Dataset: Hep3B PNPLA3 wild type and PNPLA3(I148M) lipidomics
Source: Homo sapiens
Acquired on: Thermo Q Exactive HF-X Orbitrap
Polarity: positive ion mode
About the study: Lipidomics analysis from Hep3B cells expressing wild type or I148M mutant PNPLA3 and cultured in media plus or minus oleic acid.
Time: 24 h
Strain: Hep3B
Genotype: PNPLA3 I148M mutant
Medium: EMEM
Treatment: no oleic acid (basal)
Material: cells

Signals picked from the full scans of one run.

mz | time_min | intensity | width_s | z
261.1308 | 0.87 | 3.5e6 | 9 | 1
226.9514 | 0.87 | 3.0e6 | 5 | -
305.1569 | 0.87 | 9.2e5 | 8 | 1
202.1801 | 0.87 | 7.5e5 | 11 | 1
294.9388 | 0.87 | 5.9e5 | 7 | -
362.9261 | 0.87 | 5.8e5 | 7 | -
239.1488 | 0.88 | 1.4e6 | 14 | -
258.1100 | 0.88 | 1.3e6 | 7 | 1
414.3364 | 0.88 | 1.1e6 | 11 | 1
256.1754 | 0.88 | 8.4e5 | 13 | -
300.2016 | 0.88 | 5.0e5 | 14 | -
231.1202 | 0.90 | 7.3e5 | 7 | -
213.1096 | 0.91 | 8.1e5 | 6 | -
245.1361 | 0.91 | 6.7e5 | 7 | -
201.1097 | 0.91 | 6.0e5 | 10 | -
271.1514 | 0.93 | 1.3e6 | 6 | -
401.3266 | 0.93 | 1.3e6 | 6 | 2
215.1254 | 0.94 | 5.2e6 | 6 | 1
257.1358 | 0.94 | 1.8e6 | 6 | 1
233.0784 | 0.94 | 1.5e6 | 6 | 1
453.1880 | 0.94 | 1.3e6 | 6 | 1
244.1332 | 0.94 | 1.1e6 | 7 | -
400.3190 | 0.94 | 1.1e6 | 6 | 2
284.1181 | 0.94 | 7.2e5 | 6 | 1
301.1620 | 0.94 | 7.0e5 | 6 | -
259.1515 | 0.94 | 6.5e5 | 7 | -
469.1622 | 0.94 | 5.8e5 | 6 | -
283.1516 | 0.94 | 5.1e5 | 6 | -
398.3415 | 0.96 | 5.3e6 | 8 | 1
331.2088 | 0.96 | 3.2e6 | 7 | 1
254.1361 | 0.96 | 3.1e6 | 6 | 1
315.1776 | 0.96 | 2.3e6 | 6 | 1
448.2329 | 0.96 | 2.2e6 | 8 | 1
431.2063 | 0.96 | 1.8e6 | 9 | 1
225.1385 | 0.96 | 1.5e6 | 7 | 1
229.1409 | 0.96 | 1.2e6 | 7 | -
476.2641 | 0.96 | 8.9e5 | 8 | 1
464.2277 | 0.96 | 8.9e5 | 8 | 1
235.2168 | 0.96 | 6.0e5 | 6 | -
389.2507 | 0.96 | 5.3e5 | 6 | -
251.1852 | 0.97 | 3.5e6 | 8 | 1
277.1280 | 0.97 | 2.0e6 | 8 | 1
294.1545 | 0.97 | 1.4e6 | 7 | -
439.3529 | 0.97 | 1.2e6 | 7 | 1
309.2268 | 0.97 | 1.1e6 | 8 | -
310.2222 | 0.97 | 7.5e5 | 7 | -
326.2535 | 0.97 | 6.4e5 | 8 | -
315.0838 | 0.97 | 6.3e5 | 7 | -
260.2008 | 0.97 | 5.8e5 | 8 | -
224.1855 | 0.97 | 5.7e5 | 7 | -
296.2430 | 0.97 | 5.3e5 | 8 | -
322.1858 | 0.99 | 2.8e6 | 7 | 1
232.1542 | 0.99 | 1.1e6 | 8 | -
207.1591 | 0.99 | 6.8e5 | 7 | -
293.1956 | 0.99 | 6.6e5 | 7 | -
451.1726 | 0.99 | 5.5e5 | 6 | -
216.1958 | 0.99 | 5.0e5 | 8 | -
261.1096 | 1.00 | 4.4e6 | 8 | 1
429.1906 | 1.00 | 1.7e6 | 8 | 1
446.2171 | 1.00 | 1.5e6 | 8 | 1
474.2486 | 1.00 | 6.6e5 | 7 | -
239.1277 | 1.02 | 6.7e5 | 7 | -
259.1228 | 1.02 | 6.5e5 | 7 | 1
447.2011 | 1.02 | 6.3e5 | 9 | -
250.1779 | 1.02 | 5.1e5 | 7 | -
232.1906 | 1.04 | 6.6e5 | 8 | -
273.0907 | 1.04 | 5.8e5 | 7 | -
228.1957 | 1.05 | 1.9e6 | 8 | 1
504.2762 | 1.05 | 1.5e6 | 12 | 1
459.2185 | 1.05 | 1.1e6 | 12 | -
503.2802 | 1.05 | 6.0e5 | 12 | -
486.2655 | 1.05 | 5.6e5 | 12 | -
295.1536 | 1.05 | 5.0e5 | 9 | -
317.1358 | 1.07 | 1.6e6 | 10 | 1
306.2900 | 1.07 | 7.4e5 | 8 | -
208.0394 | 1.07 | 7.4e5 | 200 | -
256.0459 | 1.07 | 6.6e5 | 6 | -
574.9238 | 1.07 | 5.9e5 | 5 | -
675.3135 | 1.07 | 5.7e5 | 4 | -
570.9298 | 1.08 | 3.3e6 | 5 | 1
530.3107 | 1.08 | 6.0e5 | 11 | -
297.1330 | 1.08 | 5.9e5 | 12 | -
415.2533 | 1.08 | 5.9e5 | 5 | -
731.3399 | 1.08 | 5.8e5 | 5 | -
340.2114 | 1.10 | 1.7e6 | 9 | 1
295.1174 | 1.10 | 1.0e6 | 11 | -
417.6958 | 1.10 | 8.9e5 | 10 | -
412.7482 | 1.10 | 8.9e5 | 9 | -
457.3949 | 1.10 | 6.4e5 | 7 | -
463.1695 | 1.10 | 6.0e5 | 10 | -
429.6225 | 1.10 | 5.9e5 | 8 | -
321.2266 | 1.10 | 5.0e5 | 8 | -
514.3160 | 1.12 | 3.1e6 | 11 | -
473.2641 | 1.12 | 1.6e6 | 11 | -
851.3966 | 1.12 | 1.2e6 | 9 | 1
338.2533 | 1.12 | 1.1e6 | 9 | -
502.2797 | 1.12 | 8.5e5 | 9 | -
277.1431 | 1.12 | 7.1e5 | 10 | -
441.2077 | 1.12 | 5.7e5 | 12 | -
340.1906 | 1.12 | 5.2e5 | 10 | -
